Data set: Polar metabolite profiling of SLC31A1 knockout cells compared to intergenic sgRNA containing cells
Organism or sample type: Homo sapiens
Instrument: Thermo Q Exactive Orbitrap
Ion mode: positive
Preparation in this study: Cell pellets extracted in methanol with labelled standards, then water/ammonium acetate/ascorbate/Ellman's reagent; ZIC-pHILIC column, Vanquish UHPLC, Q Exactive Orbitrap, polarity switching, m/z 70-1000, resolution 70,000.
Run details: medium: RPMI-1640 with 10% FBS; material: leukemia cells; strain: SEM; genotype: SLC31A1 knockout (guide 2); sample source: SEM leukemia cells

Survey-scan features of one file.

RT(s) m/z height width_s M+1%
135 387.173 3.1e5 9 -
135 204.021 3.0e5 8 -
135 125.107 3.0e5 15 -
135 369.162 3.0e5 7 -
135 152.107 2.9e5 20 -
135 145.072 2.8e5 6 -
135 153.102 2.7e5 12 -
135 240.159 2.7e5 6 -
135 216.159 2.5e5 5 -
135 430.215 2.3e5 10 -
135 186.112 2.2e5 10 -
135 271.114 2.0e5 9 -
135 170.154 2.0e5 9 -
135 304.109 1.9e5 9 -
135 185.117 1.9e5 16 -
135 461.221 1.9e5 10 -
135 128.107 1.9e5 13 -
135 200.128 1.7e5 15 -
135 140.107 1.7e5 15 -
135 206.124 1.7e5 5 -
135 159.113 1.6e5 16 -
135 143.107 1.6e5 9 -
135 166.086 1.6e5 22 -
135 213.160 1.4e5 42 -
135 114.066 1.3e5 35 -
135 842.659 1.2e5 29 -
135 180.065 1.0e5 14 -
136 137.071 8.7e5 8 -
136 365.008 8.7e5 13 -
136 367.005 6.1e5 7 -
136 334.183 2.7e5 12 -
136 346.183 2.5e5 13 -
136 429.194 2.5e5 9 -
136 183.113 2.3e5 12 -
136 368.164 2.1e5 8 -
136 212.128 1.6e5 15 -
136 289.085 1.6e5 9 -
136 505.247 1.5e5 7 -
136 515.230 1.5e5 7 -
136 427.179 1.3e5 20 -
136 197.092 1.2e5 81 -
136 459.205 1.2e5 41 -
136 856.579 1.1e5 14 -
137 418.215 1.6e5 14 -
137 440.197 1.4e5 16 -
137 195.088 1.3e5 16 -
137 156.102 1.3e5 43 -
137 725.555 1.1e5 26 -
139 140.082 5.1e5 7 -
139 137.082 3.5e5 7 -
139 139.123 3.0e5 14 -
139 112.087 2.8e5 32 -
139 138.066 2.0e5 19 -
139 130.123 1.6e5 52 -
139 104.107 1.2e5 74 -
139 182.118 1.1e5 27 -
139 716.556 1.1e5 10 -
140 133.086 6.1e5 14 -
140 136.087 2.8e5 20 -
140 179.093 2.6e5 7 -
140 123.066 2.3e5 9 -
140 154.097 1.9e5 9 -
140 754.533 1.9e5 23 -
140 152.082 1.8e5 8 -
140 148.087 1.7e5 19 -
140 131.081 1.4e5 16 -
140 212.105 1.2e5 9 -
141 177.112 4.0e5 14 -
141 174.112 2.0e5 15 -
141 290.094 1.2e5 16 -
141 792.551 9.8e4 15 -
142 212.149 5.4e5 12 -
142 213.087 3.4e5 13 -
142 817.648 1.1e5 36 -
143 141.066 2.4e5 14 -
143 300.144 1.1e5 33 -
144 154.050 4.6e5 14 -
144 195.076 3.6e5 20 -
144 332.331 2.9e5 43 -
144 139.087 2.8e5 17 -
144 218.081 1.2e5 10 -
146 121.076 5.5e5 12 -
146 214.107 2.0e5 19 -
147 336.064 1.9e5 19 -
147 199.071 1.6e5 12 -
147 199.096 1.5e5 24 -
147 150.027 1.1e5 104 -
148 124.076 4.4e5 12 -
148 169.133 2.7e5 22 -
148 227.102 1.7e5 72 -
148 133.076 1.4e5 22 -
148 456.944 1.0e5 20 -
149 149.071 1.0e6 14 -
149 198.053 6.9e5 10 -
149 197.081 2.2e5 9 -
149 190.098 1.2e5 12 -
150 383.217 3.6e5 138 -
150 136.039 2.9e5 15 -
150 204.123 1.3e5 27 -
150 177.066 1.2e5 23 -
